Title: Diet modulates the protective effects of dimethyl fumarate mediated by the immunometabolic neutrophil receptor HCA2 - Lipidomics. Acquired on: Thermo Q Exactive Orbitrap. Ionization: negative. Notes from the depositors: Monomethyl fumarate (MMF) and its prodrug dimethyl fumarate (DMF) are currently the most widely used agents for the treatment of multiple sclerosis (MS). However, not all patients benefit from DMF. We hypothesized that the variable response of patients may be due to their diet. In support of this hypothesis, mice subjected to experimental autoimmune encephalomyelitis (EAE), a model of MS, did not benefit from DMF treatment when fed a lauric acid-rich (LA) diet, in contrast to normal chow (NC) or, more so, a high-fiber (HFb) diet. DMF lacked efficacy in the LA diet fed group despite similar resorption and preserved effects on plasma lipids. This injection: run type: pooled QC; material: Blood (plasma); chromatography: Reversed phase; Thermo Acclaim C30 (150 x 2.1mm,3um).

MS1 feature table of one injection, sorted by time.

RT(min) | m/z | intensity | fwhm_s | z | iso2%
36.70 | 1275.7795 | 1.1e5 | 7 | - | -
36.70 | 956.8692 | 1.1e5 | 13 | - | -
36.70 | 840.8705 | 1.1e5 | 11 | - | -
36.70 | 1207.7930 | 1.0e5 | 7 | - | -
36.70 | 1180.8100 | 1.0e5 | 9 | - | -
36.70 | 1024.8561 | 9.7e4 | 8 | - | -
36.70 | 1540.7224 | 9.0e4 | 8 | - | -
36.70 | 1031.3147 | 8.5e4 | 10 | - | -
36.70 | 383.9826 | 8.2e4 | 16 | - | -
36.70 | 1554.7386 | 8.2e4 | 10 | - | -
36.70 | 690.8797 | 7.9e4 | 12 | - | -
36.70 | 1370.7569 | 6.9e4 | 10 | - | -
36.70 | 827.3542 | 6.5e4 | 11 | - | -
36.70 | 532.0208 | 6.2e4 | 16 | - | -
36.70 | 1160.8304 | 6.0e4 | 10 | - | -
36.70 | 1432.7785 | 5.5e4 | 10 | - | -
36.70 | 535.9296 | 5.3e4 | 13 | - | -
36.70 | 868.3569 | 5.0e4 | 7 | - | -
36.70 | 1228.8187 | 4.6e4 | 21 | - | -
36.70 | 1246.7716 | 4.0e4 | 13 | - | -
36.70 | 1296.8060 | 3.8e4 | 8 | - | -
36.77 | 452.9230 | 4.4e5 | 10 | - | -
36.77 | 1003.8314 | 2.2e5 | 7 | - | -
36.77 | 969.8387 | 2.1e5 | 7 | - | -
36.77 | 1071.8198 | 1.7e5 | 7 | 1 | -
36.77 | 1173.7993 | 1.6e5 | 10 | 1 | -
36.77 | 799.8691 | 1.6e5 | 10 | - | -
36.77 | 1030.8170 | 1.5e5 | 9 | - | -
36.77 | 1472.7353 | 1.5e5 | 9 | - | -
36.77 | 826.8551 | 1.4e5 | 12 | - | -
36.77 | 1139.8071 | 1.4e5 | 9 | - | -
36.77 | 1166.7926 | 1.4e5 | 9 | - | -
36.77 | 1241.7867 | 1.4e5 | 10 | 1 | -
36.77 | 894.8421 | 1.3e5 | 7 | - | -
36.77 | 1404.7469 | 1.3e5 | 10 | - | -
36.77 | 1044.8345 | 1.2e5 | 12 | - | -
36.77 | 731.8817 | 1.1e5 | 10 | - | -
36.77 | 697.8880 | 1.1e5 | 9 | - | -
36.77 | 752.9045 | 1.0e5 | 12 | - | -
36.77 | 888.8819 | 9.7e4 | 18 | - | -
36.77 | 1234.7790 | 9.2e4 | 9 | - | -
36.77 | 976.8475 | 9.2e4 | 9 | - | -
36.77 | 1038.3257 | 8.2e4 | 10 | - | -
36.77 | 1038.8143 | 7.8e4 | 12 | - | -
36.77 | 908.8584 | 7.7e4 | 13 | - | -
36.77 | 929.3356 | 7.7e4 | 12 | 2 | -
36.77 | 772.8840 | 7.4e4 | 12 | - | -
36.77 | 970.8253 | 7.1e4 | 16 | - | -
36.77 | 1092.8419 | 6.8e4 | 12 | - | -
36.77 | 1608.7073 | 6.7e4 | 8 | - | -
36.77 | 1302.7632 | 5.8e4 | 10 | - | -
36.77 | 1364.7895 | 5.5e4 | 10 | - | -
36.77 | 668.8424 | 4.5e4 | 14 | - | -
36.77 | 759.3683 | 4.3e4 | 10 | - | -
36.77 | 604.8729 | 4.2e4 | 12 | - | -
36.77 | 740.8485 | 4.2e4 | 14 | - | -
36.80 | 762.8509 | 2.7e5 | 6 | - | -
36.80 | 694.8637 | 2.5e5 | 6 | - | -
36.80 | 626.8757 | 2.4e5 | 5 | - | -
36.80 | 830.8390 | 2.4e5 | 5 | - | -
36.80 | 966.8145 | 1.3e5 | 6 | - | -
36.80 | 776.8663 | 1.0e5 | 5 | - | -
36.80 | 1034.8005 | 9.2e4 | 5 | - | -
36.80 | 698.8747 | 9.2e4 | 14 | - | -
36.80 | 834.8506 | 8.5e4 | 14 | - | -
36.80 | 766.8619 | 7.9e4 | 13 | - | -
36.80 | 492.9159 | 7.3e4 | 12 | - | -
36.80 | 782.9147 | 7.0e4 | 10 | - | -
36.80 | 850.9027 | 5.9e4 | 10 | - | -
36.80 | 918.8899 | 5.8e4 | 10 | - | -
36.80 | 902.8378 | 5.2e4 | 14 | - | -
36.80 | 714.9282 | 4.9e4 | 10 | - | -
36.80 | 1170.7767 | 4.4e4 | 13 | - | -
36.82 | 898.8266 | 1.8e5 | 6 | - | -
36.82 | 558.8878 | 1.6e5 | 6 | - | -
36.85 | 683.9358 | 4.2e4 | 13 | - | -
36.85 | 712.8914 | 3.7e4 | 9 | - | -
36.85 | 1023.8746 | 3.7e4 | 10 | - | -
36.87 | 458.0017 | 7.9e4 | 16 | - | -
36.87 | 887.8993 | 3.8e4 | 10 | - | -
36.87 | 751.9233 | 3.8e4 | 12 | - | -
36.92 | 547.9601 | 4.2e4 | 30 | - | -
36.94 | 483.7994 | 4.2e5 | 6 | 1 | -
36.94 | 469.7835 | 4.0e5 | 6 | 1 | -
36.94 | 500.7872 | 2.4e5 | 6 | 1 | 37
36.94 | 674.7287 | 2.3e5 | 6 | 1 | -
36.94 | 352.8551 | 2.2e5 | 8 | - | -
36.94 | 514.8025 | 2.0e5 | 6 | - | -
36.94 | 497.8152 | 1.8e5 | 6 | - | -
36.94 | 366.8708 | 1.6e5 | 8 | - | -
36.94 | 688.7445 | 1.5e5 | 6 | - | -
36.94 | 498.7870 | 1.3e5 | 8 | - | -
36.94 | 660.7130 | 1.3e5 | 6 | - | -
36.94 | 413.7935 | 1.2e5 | 6 | - | -
36.94 | 512.8025 | 1.2e5 | 8 | - | -
36.94 | 465.7890 | 1.1e5 | 8 | 1 | 74
36.94 | 479.8050 | 9.3e4 | 8 | - | -
36.94 | 571.8522 | 8.8e4 | 8 | 1 | -
36.94 | 481.8042 | 8.5e4 | 6 | - | -
36.94 | 427.8091 | 8.0e4 | 6 | - | -
